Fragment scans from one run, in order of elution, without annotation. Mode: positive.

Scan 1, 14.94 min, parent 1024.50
INTENSE [>40%]:
416.2144, 702.3369
MODERATE [10-40%]:
120.0782, 136.0738, 147.0747, 248.1236, 288.1536, 398.1985, 417.2167, 684.3234, 703.3430, 968.0023, 1003.6132, 1006.7219, 1009.6069, 1016.6409, 1018.8414, 1022.6237

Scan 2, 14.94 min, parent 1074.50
INTENSE [>40%]:
288.1533, 416.2168, 702.3353
MODERATE [10-40%]:
120.0831, 136.0757, 248.1243, 398.2030, 703.3543, 815.4305, 1051.5439, 1053.5793, 1053.9915, 1058.8535, 1059.8395, 1062.5718, 1065.3723, 1065.4923, 1066.7861

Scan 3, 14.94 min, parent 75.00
INTENSE [>40%]:
59.0484
MODERATE [10-40%]:
53.0006, 69.0440
FAINT [<10%]:
50.0132, 53.0385, 60.0480, 60.0753, 61.0340, 65.0367, 70.0623, 72.0784, 72.9915

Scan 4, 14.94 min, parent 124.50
INTENSE [>40%]:
58.0637, 118.0843
MODERATE [10-40%]:
59.0480, 59.0698, 65.0378, 72.0792, 73.0640, 91.0518, 93.0418, 114.0889, 121.0271, 122.0934
FAINT [<10%]:
55.0536, 70.0646, 109.0714, 116.0674, 117.0648, 119.0906

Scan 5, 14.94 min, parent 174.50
INTENSE [>40%]:
149.0223, 158.1522
MODERATE [10-40%]:
65.0368, 84.9576, 121.0285, 135.0418, 150.0241, 158.0974, 161.0962, 162.1156
FAINT [<10%]:
73.0613, 105.0669, 107.0474, 107.0833, 115.0507, 131.0850, 146.0935, 163.0377

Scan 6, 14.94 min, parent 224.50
INTENSE [>40%]:
149.0219
MODERATE [10-40%]:
121.0276, 177.0560, 195.1005, 205.1567, 209.1157, 220.1845
FAINT [<10%]:
79.0536, 91.0548, 93.0696, 95.0832, 109.1013, 129.0695, 159.0656, 175.1487, 203.0588, 217.1053, 222.1128

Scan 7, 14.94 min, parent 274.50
INTENSE [>40%]:
149.0233
MODERATE [10-40%]:
209.1166, 256.3007
FAINT [<10%]:
57.0698, 119.0494, 121.0269, 139.0378, 150.0268, 161.0980, 195.1032, 201.0456, 203.1185, 205.0869, 239.1662, 251.1288, 254.2465, 257.3005, 270.2815

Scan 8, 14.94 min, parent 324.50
INTENSE [>40%]:
85.0286, 285.2075, 312.3242, 314.3434
MODERATE [10-40%]:
112.8955, 119.0501, 131.0849, 133.1011, 157.0991, 183.1764, 259.2091, 277.2177, 286.2054, 293.1954, 295.2197, 315.3473, 318.2756, 320.2939

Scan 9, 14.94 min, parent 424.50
INTENSE [>40%]:
387.1780, 409.1592, 416.3119
MODERATE [10-40%]:
105.0678, 121.0622, 267.1203, 323.2706, 388.1777, 403.2293, 408.2856, 410.1609, 417.3170, 421.2221
FAINT [<10%]:
149.1308, 185.1191, 205.1924, 410.2685, 414.2898

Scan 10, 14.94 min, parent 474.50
INTENSE [>40%]:
458.3455
MODERATE [10-40%]:
341.0176, 429.0874, 445.1174, 446.1173, 453.2234, 459.3526, 460.3543, 469.2730
FAINT [<10%]:
342.0211, 369.1251, 451.2410, 455.2375, 459.1722, 462.1526, 463.1682, 464.2941, 467.2374

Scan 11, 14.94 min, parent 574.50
INTENSE [>40%]:
359.2960, 567.1661, 570.3593
MODERATE [10-40%]:
180.1014, 303.1731, 341.2853, 360.2985, 535.3284, 551.2070, 552.2297, 553.3315, 555.3061, 556.3599, 563.3367, 564.3624, 569.1771, 569.2989, 571.3569

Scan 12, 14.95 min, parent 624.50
INTENSE [>40%]:
299.1398, 355.0690, 610.1856, 611.1849
MODERATE [10-40%]:
221.0853, 281.0504, 313.1503, 356.0731, 357.0685, 443.1790, 602.1508, 603.2452, 609.3694, 612.1910, 613.1896, 615.2751, 615.4399, 617.3411

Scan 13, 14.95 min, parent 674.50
INTENSE [>40%]:
448.3208, 449.3228, 480.1280, 481.1349, 484.3427, 659.3386, 660.3621, 669.2499
MODERATE [10-40%]:
466.3258, 482.1309, 483.1311, 485.3489, 654.2727, 655.3244, 656.2388, 657.3155, 661.4084, 665.3434

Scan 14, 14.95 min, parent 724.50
INTENSE [>40%]:
409.1587, 425.1340, 701.2119, 701.3434, 702.3495, 703.3879, 705.3900, 706.3781, 709.2437, 711.3777, 715.3682, 717.3574, 718.3510, 720.3495, 721.3653
MODERATE [10-40%]:
705.2132, 706.5007, 710.4783

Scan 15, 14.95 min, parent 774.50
INTENSE [>40%]:
409.1616, 425.1398, 750.4695, 751.6199, 758.2256, 759.2722, 760.2306, 766.4664, 768.4944
MODERATE [10-40%]:
323.2595, 754.4479, 755.4689, 761.1979, 763.1396, 766.3241, 769.4321, 770.4869, 772.5453

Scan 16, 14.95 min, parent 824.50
INTENSE [>40%]:
425.1343
MODERATE [10-40%]:
86.0951, 120.0792, 416.2154, 426.1333, 427.1407, 641.3331, 742.4143, 806.3552, 807.3578, 813.3259, 814.3793, 815.3557, 815.4437, 816.5602, 817.5634
FAINT [<10%]:
136.0730, 702.3702

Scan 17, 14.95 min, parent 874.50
INTENSE [>40%]:
120.0795, 136.0745, 248.1234, 416.2125, 678.4168, 825.4315, 855.0048, 856.0676, 856.2247, 856.4304, 859.3394, 859.4473, 861.5795, 863.4384, 865.9788, 866.9617, 867.2852, 871.5526

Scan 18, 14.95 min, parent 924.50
INTENSE [>40%]:
120.0794, 136.0736, 416.2118, 702.3369, 921.5136, 922.5327
MODERATE [10-40%]:
288.1577, 703.3270, 904.6205, 909.2568, 909.4230, 910.6570, 912.1061, 915.5034, 918.5961, 919.4232, 920.7180, 922.0198

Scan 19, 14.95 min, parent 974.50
INTENSE [>40%]:
120.0803, 416.2165, 702.3409
MODERATE [10-40%]:
136.0748, 147.0759, 248.1242, 288.1589, 417.2107, 957.2733, 965.5183, 968.5229, 968.6906, 970.2310, 970.5840, 970.9415, 971.4501, 971.5636, 972.1359

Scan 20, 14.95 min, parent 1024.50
INTENSE [>40%]:
416.2133, 702.3393
MODERATE [10-40%]:
120.0792, 136.0748, 147.0761, 248.1222, 288.1544, 398.2004, 417.2126, 703.3365, 740.3058, 815.4337, 944.4532, 1006.7515, 1008.4172, 1010.5580, 1021.9674, 1022.8598

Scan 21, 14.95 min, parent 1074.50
INTENSE [>40%]:
416.2119, 702.3358
MODERATE [10-40%]:
120.0792, 147.0748, 248.1215, 288.1536, 398.1917, 417.2233, 556.2722, 645.3204, 740.2952, 1051.1445, 1051.3827, 1055.5952, 1058.0724, 1058.5695, 1059.7866, 1070.2002

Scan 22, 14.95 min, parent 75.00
INTENSE [>40%]:
59.0492
MODERATE [10-40%]:
53.0377, 60.0528, 61.0273
FAINT [<10%]:
53.0032, 55.0528, 56.0512, 58.0672, 60.0828, 65.0380, 68.9951, 69.0458, 70.0632, 72.0787, 73.0664

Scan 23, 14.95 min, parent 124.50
INTENSE [>40%]:
58.0637, 118.0835
MODERATE [10-40%]:
59.0481, 59.0712, 65.0371, 66.0398, 72.0800, 73.0635, 77.0390, 79.0516, 81.0653, 93.0623, 94.0606, 109.0095, 121.0283, 122.0927
FAINT [<10%]:
67.0535, 121.0932

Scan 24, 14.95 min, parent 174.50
INTENSE [>40%]:
149.0218
MODERATE [10-40%]:
121.0265, 135.0402, 158.1525, 162.1001
FAINT [<10%]:
59.0475, 65.0375, 84.9576, 93.0644, 112.8928, 133.0625, 135.0940, 144.0849, 150.0242, 155.0754, 158.0865, 163.0370, 170.0957

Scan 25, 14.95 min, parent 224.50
INTENSE [>40%]:
149.0237
MODERATE [10-40%]:
150.0275, 159.0641, 177.0547, 205.1599, 209.1163, 217.1071, 220.1855
FAINT [<10%]:
91.0541, 93.0695, 121.0287, 141.0011, 158.0259, 165.0571, 175.1481, 178.0602, 195.1049, 214.0956

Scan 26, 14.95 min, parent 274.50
INTENSE [>40%]:
149.0239
MODERATE [10-40%]:
150.0277, 205.0866, 209.1185, 256.2999
FAINT [<10%]:
57.0697, 119.0490, 121.0292, 195.1015, 201.0472, 206.0918, 210.1254, 241.1810, 251.1297, 254.2490, 257.3040, 266.1600, 270.2793

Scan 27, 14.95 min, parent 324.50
INTENSE [>40%]:
85.0283, 277.2129, 283.1852, 285.2026, 311.2144, 312.3270, 314.3408, 318.2774, 320.2952
MODERATE [10-40%]:
157.0993, 183.1732, 279.2260, 286.2084, 295.2238, 301.1363, 309.1461, 315.3414, 317.1199

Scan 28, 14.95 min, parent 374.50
INTENSE [>40%]:
105.0680, 149.0224, 351.1920, 356.2795, 368.2775
MODERATE [10-40%]:
85.0274, 121.0640, 352.1989, 353.2439, 354.2413, 355.0680, 355.2513, 357.2776, 367.1824, 369.1900, 369.2834, 371.0975, 371.2508

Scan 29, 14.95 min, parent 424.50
INTENSE [>40%]:
409.1623, 416.3136
MODERATE [10-40%]:
105.0683, 121.0630, 267.1225, 323.2736, 387.1759, 410.1688, 417.3145
FAINT [<10%]:
121.0990, 341.2840, 388.1858, 404.2332, 411.1893, 414.2910, 416.2040, 421.1886, 421.2209

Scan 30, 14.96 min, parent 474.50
INTENSE [>40%]:
458.3461
MODERATE [10-40%]:
341.0139, 342.0125, 429.0827, 445.1146, 459.3452, 465.2681, 466.2583
FAINT [<10%]:
147.0650, 297.2404, 430.0886, 446.1201, 447.1205, 453.1795, 454.2646, 457.2317, 459.1852, 467.2634

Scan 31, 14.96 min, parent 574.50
INTENSE [>40%]:
359.2926, 553.3315, 567.1617, 569.1877, 570.3649
MODERATE [10-40%]:
303.1746, 360.2960, 446.1638, 535.3060, 551.2105, 553.2292, 557.3232, 563.3297, 564.3448, 568.1659, 570.1986, 571.2758, 571.3631

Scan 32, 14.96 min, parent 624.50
INTENSE [>40%]:
299.1372, 355.0695, 610.1878, 611.1882, 612.1906
MODERATE [10-40%]:
221.0856, 281.0510, 356.0717, 357.0706, 601.1746, 602.1555, 603.2374, 610.4059, 613.1772, 613.2719, 617.3342, 617.4659, 619.4861

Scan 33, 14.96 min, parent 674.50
INTENSE [>40%]:
429.0938, 448.3210, 466.3397, 480.1324, 481.1353, 484.3394, 651.2797, 652.3596, 653.3447, 657.3141, 658.3173, 660.3778, 661.3620, 663.3853, 664.4006, 669.2820
MODERATE [10-40%]:
339.2682, 341.0198

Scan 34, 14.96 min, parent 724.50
INTENSE [>40%]:
184.0726, 335.2125, 409.1654, 425.1389, 667.2332, 701.2311, 701.3724, 703.3004, 705.3521, 705.4252, 707.3516, 709.4065, 711.2544, 717.3607, 722.3952
MODERATE [10-40%]:
426.1437, 717.2520, 720.3325

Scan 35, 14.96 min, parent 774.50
INTENSE [>40%]:
409.1628, 425.1347, 752.4191, 753.4623, 754.4364, 759.2256, 760.2396, 761.2105, 763.2113, 763.4677, 765.3787, 770.4449, 771.4644, 772.5381
MODERATE [10-40%]:
756.4404, 759.3510, 762.4028, 770.4823

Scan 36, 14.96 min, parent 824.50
INTENSE [>40%]:
120.0806, 425.1335
MODERATE [10-40%]:
86.0959, 136.0747, 416.2147, 426.1367, 802.5436, 803.3412, 803.9879, 804.7879, 806.5722, 807.7524, 812.5543, 815.4212, 817.3927, 820.0764, 820.3806, 821.5452

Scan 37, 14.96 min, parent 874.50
INTENSE [>40%]:
120.0788, 136.0745, 416.2118, 702.3453, 852.4879, 853.4265, 856.5491, 857.4357, 860.6030, 866.0999, 872.2453
MODERATE [10-40%]:
248.1236, 854.8126, 856.4203, 859.3624, 864.5807, 867.5844, 868.5768

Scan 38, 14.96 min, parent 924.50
INTENSE [>40%]:
120.0805, 136.0744, 248.1250, 398.1953, 416.2112, 702.3489, 920.1210, 921.5206
MODERATE [10-40%]:
147.0753, 270.1422, 815.4167, 910.2292, 910.6683, 913.3483, 917.0298, 918.4858, 922.5835, 924.4964

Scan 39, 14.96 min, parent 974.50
INTENSE [>40%]:
120.0804, 416.2137, 702.3386
MODERATE [10-40%]:
136.0750, 248.1226, 270.1447, 288.1534, 455.2209, 556.2711, 815.4275, 966.4718, 968.5090, 968.7220, 969.2153, 969.5753, 971.4548, 971.7995, 972.0063

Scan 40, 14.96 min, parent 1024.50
INTENSE [>40%]:
416.2119, 702.3426
MODERATE [10-40%]:
120.0800, 136.0738, 147.0754, 248.1247, 288.1586, 398.2053, 417.2178, 556.2761, 703.3492, 740.2871, 816.4092, 1005.2704, 1007.4988, 1009.5755, 1010.5462, 1019.5765

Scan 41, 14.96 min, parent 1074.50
INTENSE [>40%]:
416.2122, 702.3422
MODERATE [10-40%]:
120.0807, 248.1218, 270.1448, 288.1537, 417.2176, 544.2811, 556.2764, 1052.6133, 1053.1725, 1055.1528, 1057.6460, 1059.1046, 1061.2689, 1065.5599, 1066.6013, 1068.1038

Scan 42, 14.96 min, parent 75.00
INTENSE [>40%]:
59.0478
MODERATE [10-40%]:
53.0021, 69.0438, 70.0561
FAINT [<10%]:
50.0146, 51.0196, 53.0365, 54.0058, 55.0533, 56.9601, 58.0296, 58.0664, 60.0492, 60.0792, 61.0224, 61.0374, 73.0631

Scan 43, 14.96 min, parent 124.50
INTENSE [>40%]:
118.0856
MODERATE [10-40%]:
58.0636, 59.0481, 65.0368, 72.0794, 73.0630, 91.0517, 94.0595, 108.0803, 109.0078, 114.0923
FAINT [<10%]:
59.0702, 77.0361, 79.0520, 83.0490, 100.0725, 103.0520, 121.0263

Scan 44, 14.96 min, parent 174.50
INTENSE [>40%]:
149.0232, 158.1532
MODERATE [10-40%]:
65.0395, 91.0532, 105.0699, 115.0518, 117.0638, 121.0293, 133.0642, 135.0431, 150.0239, 170.0949
FAINT [<10%]:
107.0841, 130.0692, 145.0949, 157.0934, 162.1134, 163.0751

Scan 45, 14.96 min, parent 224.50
INTENSE [>40%]:
149.0234
MODERATE [10-40%]:
121.0270, 165.0559, 177.0559, 195.1012, 205.1574, 209.1178, 217.1093, 220.1841
FAINT [<10%]:
57.0699, 93.0698, 159.0677, 173.0851, 175.1485, 203.1259, 207.1635, 214.0943, 222.1132

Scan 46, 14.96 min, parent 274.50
INTENSE [>40%]:
149.0227
MODERATE [10-40%]:
209.1164, 256.3006
FAINT [<10%]:
57.0680, 67.0530, 95.0820, 119.0464, 139.0376, 150.0259, 153.0537, 181.1259, 195.1030, 201.0466, 205.0857, 235.1675, 251.1285, 254.2455, 266.1500

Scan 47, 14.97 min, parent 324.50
INTENSE [>40%]:
85.0263, 285.2079, 312.3280, 314.3412
MODERATE [10-40%]:
119.0494, 121.0986, 131.0850, 157.1039, 183.1742, 221.1469, 277.2153, 283.1846, 295.2330, 307.2308, 311.2082, 318.2764, 319.2823, 320.2964

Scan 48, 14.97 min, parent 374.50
INTENSE [>40%]:
105.0688, 351.1966, 353.2455, 356.2784, 368.2802
MODERATE [10-40%]:
85.0268, 121.0641, 149.0213, 352.1962, 354.2429, 355.0721, 355.2604, 356.0710, 357.2846, 367.1896, 369.1757, 369.2854, 371.2548

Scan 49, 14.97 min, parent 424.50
INTENSE [>40%]:
387.1807, 409.1649, 416.3177
MODERATE [10-40%]:
105.0699, 121.0641, 323.2782, 341.2865, 388.1856, 410.1668, 417.3171, 421.2153, 422.2404
FAINT [<10%]:
121.1016, 267.1236, 341.0190, 400.2747, 407.2155, 411.1597

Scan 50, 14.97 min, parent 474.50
INTENSE [>40%]:
458.3507
MODERATE [10-40%]:
341.0186, 429.0895, 430.0877, 445.1193, 457.2491, 459.3521
FAINT [<10%]:
147.0660, 342.0149, 446.1214, 447.1208, 451.2363, 453.1898, 455.1584, 461.3465, 462.3006, 465.2020, 468.2694

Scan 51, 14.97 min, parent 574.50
INTENSE [>40%]:
359.2978, 569.1783, 570.3649
MODERATE [10-40%]:
303.1725, 323.2706, 341.2850, 360.2926, 517.3175, 535.3314, 551.1986, 553.2633, 553.3430, 555.2690, 559.2847, 560.4661, 563.3371, 567.1642, 568.1719

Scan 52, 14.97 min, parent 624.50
INTENSE [>40%]:
355.0690, 610.1830, 611.1855
MODERATE [10-40%]:
221.0852, 281.0525, 299.1374, 356.0702, 357.0736, 602.1517, 603.2562, 604.3840, 609.3771, 612.1856, 613.1866, 615.2712, 615.4455, 617.4697, 619.3596

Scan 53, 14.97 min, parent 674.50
INTENSE [>40%]:
448.3165, 480.1216, 481.1357, 660.3755, 661.3843
MODERATE [10-40%]:
341.0182, 429.0932, 466.3295, 484.3410, 485.3477, 651.3567, 652.2405, 654.4495, 655.2587, 663.3430, 664.3922, 669.3031, 671.2992

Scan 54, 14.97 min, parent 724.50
INTENSE [>40%]:
409.1668, 425.1360, 703.3162, 705.3465, 707.4307, 715.3782, 720.3312
MODERATE [10-40%]:
328.2253, 702.3545, 703.4193, 706.4185, 708.4156, 709.2176, 711.4232, 713.2950, 716.4225, 721.3389, 722.4295

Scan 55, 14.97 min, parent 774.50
INTENSE [>40%]:
120.0784, 409.1618, 416.2074, 758.2298, 769.4722, 772.5229
MODERATE [10-40%]:
323.2574, 753.3070, 754.1658, 754.4371, 758.3665, 759.2336, 760.2036, 763.3597, 767.5445, 770.3338, 770.4233, 772.4375

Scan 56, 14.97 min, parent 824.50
INTENSE [>40%]:
425.1295, 816.5807
MODERATE [10-40%]:
120.0790, 136.0732, 416.2115, 426.1314, 702.3403, 808.4636, 809.4751, 810.4069, 812.3852, 812.5236, 814.3192, 815.4621, 817.5923, 818.3045, 818.4966, 820.5001

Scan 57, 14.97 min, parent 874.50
INTENSE [>40%]:
120.0793, 136.0752, 248.1245, 398.1890, 416.2164, 577.5186, 856.5649, 860.6011
MODERATE [10-40%]:
86.0937, 855.4410, 855.6022, 857.0042, 858.4149, 859.4490, 859.7095, 866.6311, 871.4571, 872.1583

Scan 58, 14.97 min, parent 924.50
INTENSE [>40%]:
120.0806, 136.0757, 416.2162, 702.3365, 740.3287, 904.6186, 920.3914, 921.5335
MODERATE [10-40%]:
130.0499, 398.2010, 684.3438, 815.4308, 816.4297, 910.9799, 913.3325, 914.8842, 919.5188, 921.3260

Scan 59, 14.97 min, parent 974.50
INTENSE [>40%]:
120.0790, 416.2135, 702.3440
MODERATE [10-40%]:
136.0736, 248.1231, 398.2011, 544.2888, 684.3367, 703.3596, 724.3043, 740.3085, 965.5427, 967.5493, 968.9868, 970.1155, 970.5930, 970.7469, 972.1167

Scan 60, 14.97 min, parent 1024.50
INTENSE [>40%]:
416.2119, 702.3444
MODERATE [10-40%]:
120.0801, 136.0745, 147.0758, 248.1241, 288.1537, 398.1984, 417.2167, 556.2772, 684.3254, 703.3383, 1007.5242, 1008.0903, 1013.6035, 1013.9429, 1021.0856, 1022.1146

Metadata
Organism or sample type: Homo sapiens
Instrument: TripleTOF 5600+
Study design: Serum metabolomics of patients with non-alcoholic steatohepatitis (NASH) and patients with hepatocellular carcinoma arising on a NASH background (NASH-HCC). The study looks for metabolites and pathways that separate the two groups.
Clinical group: NASH with hepatocellular carcinoma
Method: SWATH positive mode
Material: serum
Study: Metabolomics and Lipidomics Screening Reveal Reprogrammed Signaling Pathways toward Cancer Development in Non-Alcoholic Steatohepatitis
